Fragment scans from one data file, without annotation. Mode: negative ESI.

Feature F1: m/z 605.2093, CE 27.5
mzs = [57.0332, 59.0124, 69.0331, 71.0124, 73.0280, 81.0331, 83.0124, 85.0281, 87.0073, 89.0230, 95.0125, 96.9585, 97.0281, 99.0074, 99.0437, 101.0230, 113.0231, 119.0337, 122.0360, 125.0231, 131.0339, 137.0596, 143.0339, 161.0446, 179.0552, 221.0663, 263.0770, 305.0882, 323.0985, 365.1088, 461.1665, 503.1730, 605.2086]
intensities = [53, 100, 5, 57, 10, 5, 5, 16, 5, 53, 5, 3, 8, 4, 54, 57, 32, 25, 19, 67, 5, 10, 11, 14, 19, 14, 7, 16, 88, 15, 11, 3, 7]

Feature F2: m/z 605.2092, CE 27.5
mzs = [57.0332, 59.0124, 69.0330, 71.0124, 73.0281, 81.0332, 83.0123, 85.0279, 87.0073, 89.0230, 93.0331, 95.0126, 96.9588, 97.0280, 99.0072, 99.0438, 101.0230, 113.0231, 119.0337, 122.0360, 125.0231, 131.0339, 137.0234, 137.0596, 143.0338, 161.0444, 173.0443, 179.0552, 221.0664, 245.0669, 263.0778, 305.0880, 323.0986, 365.1090, 461.1643, 605.2070]
intensities = [43, 95, 4, 55, 10, 5, 6, 18, 4, 61, 8, 4, 4, 9, 5, 66, 59, 30, 28, 14, 71, 6, 4, 10, 13, 17, 11, 20, 14, 4, 7, 16, 100, 14, 10, 3]

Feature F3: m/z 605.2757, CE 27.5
mzs = [59.0123, 61.9869, 69.0331, 109.0284, 121.0283, 123.0072, 123.0442, 124.0151, 136.0153, 137.0233, 139.0389, 148.0157, 149.0231, 151.0026, 151.0390, 152.0104, 160.0154, 161.0235, 166.0264, 167.0340, 176.0108, 177.0187, 180.0419, 191.0338, 192.0424, 194.0210, 195.0659, 209.0447, 219.0294, 220.0373, 235.0613, 279.1235, 341.1043, 371.1128, 372.1211, 605.2763]
intensities = [5, 100, 8, 6, 8, 6, 7, 11, 21, 10, 10, 7, 7, 21, 28, 7, 9, 9, 20, 17, 42, 8, 6, 24, 8, 5, 7, 26, 6, 5, 12, 7, 7, 29, 38, 65]

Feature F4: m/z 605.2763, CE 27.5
mzs = [146.0362, 161.0597, 162.0309, 164.0468, 177.0549, 179.0704]
intensities = [65, 19, 4, 42, 5, 100]

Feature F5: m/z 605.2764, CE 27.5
mzs = [146.0362, 161.0598, 164.0469, 179.0705]
intensities = [59, 18, 41, 100]

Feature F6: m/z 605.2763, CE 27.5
mzs = [134.0361, 146.0362, 161.0597, 162.0312, 164.0469, 177.0548, 179.0705]
intensities = [4, 44, 12, 100, 32, 87, 74]

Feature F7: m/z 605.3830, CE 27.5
mzs = [106.0410, 121.0282, 247.2066, 291.1968, 605.3833]
intensities = [4, 6, 100, 66, 18]

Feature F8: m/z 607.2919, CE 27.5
mzs = [109.0281, 121.0281, 135.0442, 139.0388, 145.0281, 147.0434, 151.0032, 151.0394, 153.0185, 162.0314, 163.0394, 167.0343, 177.0184, 177.0550, 179.0349, 180.0419, 189.0544, 191.0345, 191.0708, 192.0422, 193.0502, 195.0657, 206.0564, 207.0657, 208.0735, 328.0963, 343.1183, 344.1267, 345.1346, 358.1023, 359.1128, 373.1288, 374.1371, 375.1425, 577.2815, 607.2953]
intensities = [9, 31, 6, 5, 7, 5, 8, 15, 5, 21, 12, 6, 7, 13, 7, 58, 5, 12, 16, 30, 17, 69, 4, 35, 36, 7, 6, 9, 11, 5, 5, 36, 100, 9, 5, 20]

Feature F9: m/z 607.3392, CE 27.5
mzs = [59.0123, 61.9869, 84.0440, 99.0802, 101.0706, 123.0802, 215.1439, 231.1395, 258.1504, 305.2493, 306.2523, 307.2546, 308.2581, 343.2036, 359.2038, 377.2121, 433.2762, 443.2608, 461.2696, 532.3309, 533.3334, 545.3406, 563.3489, 607.3405]
intensities = [4, 100, 11, 5, 25, 4, 7, 5, 4, 9, 12, 9, 6, 9, 3, 5, 3, 4, 10, 5, 3, 4, 56, 24]

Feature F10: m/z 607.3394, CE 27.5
mzs = [57.0317, 84.0422, 84.0479, 99.0529, 99.0781, 101.0686, 111.0529, 123.0416, 123.0779, 215.1438, 217.1228, 231.1389, 233.1546, 244.1344, 246.1502, 253.1234, 256.1339, 258.1500, 260.1649, 329.1873, 343.2024, 359.2016, 360.1971, 366.2074, 377.2119, 433.2758, 443.2599, 461.2701, 545.3391, 563.3492, 564.3542, 607.3402]
intensities = [3, 13, 4, 8, 8, 32, 4, 4, 7, 16, 5, 9, 3, 5, 3, 4, 3, 9, 4, 8, 14, 5, 5, 4, 5, 4, 5, 13, 8, 100, 4, 41]

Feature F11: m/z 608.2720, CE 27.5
mzs = [71.0124, 88.0390, 115.0024, 132.0290, 135.0804, 175.0996, 213.1275, 214.1361, 240.1155, 257.1422, 258.1251, 287.2021, 313.1812, 330.2080, 331.1911, 402.2282, 493.2439, 608.2720]
intensities = [12, 72, 15, 38, 2, 3, 2, 9, 4, 11, 3, 3, 7, 10, 9, 6, 5, 100]

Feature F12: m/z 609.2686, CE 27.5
mzs = [59.0124, 61.9868, 65.9625, 69.0192, 71.0125, 78.9575, 89.0229, 89.0278, 101.0232, 104.9994, 138.9705, 143.0340, 145.0285, 152.9948, 179.0545, 210.0834, 249.1859, 252.2730, 271.0246, 300.0261, 323.0979, 341.1087, 465.5386, 603.3132, 609.2687]
intensities = [24, 18, 5, 6, 10, 17, 30, 6, 11, 7, 6, 7, 7, 10, 12, 6, 29, 8, 9, 10, 20, 100, 8, 9, 24]

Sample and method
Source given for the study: Ginkgo biloba
MS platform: Q Exactive
Data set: Reference metabolome of Ginkgo biloba, several tissues, redundant spectra removed
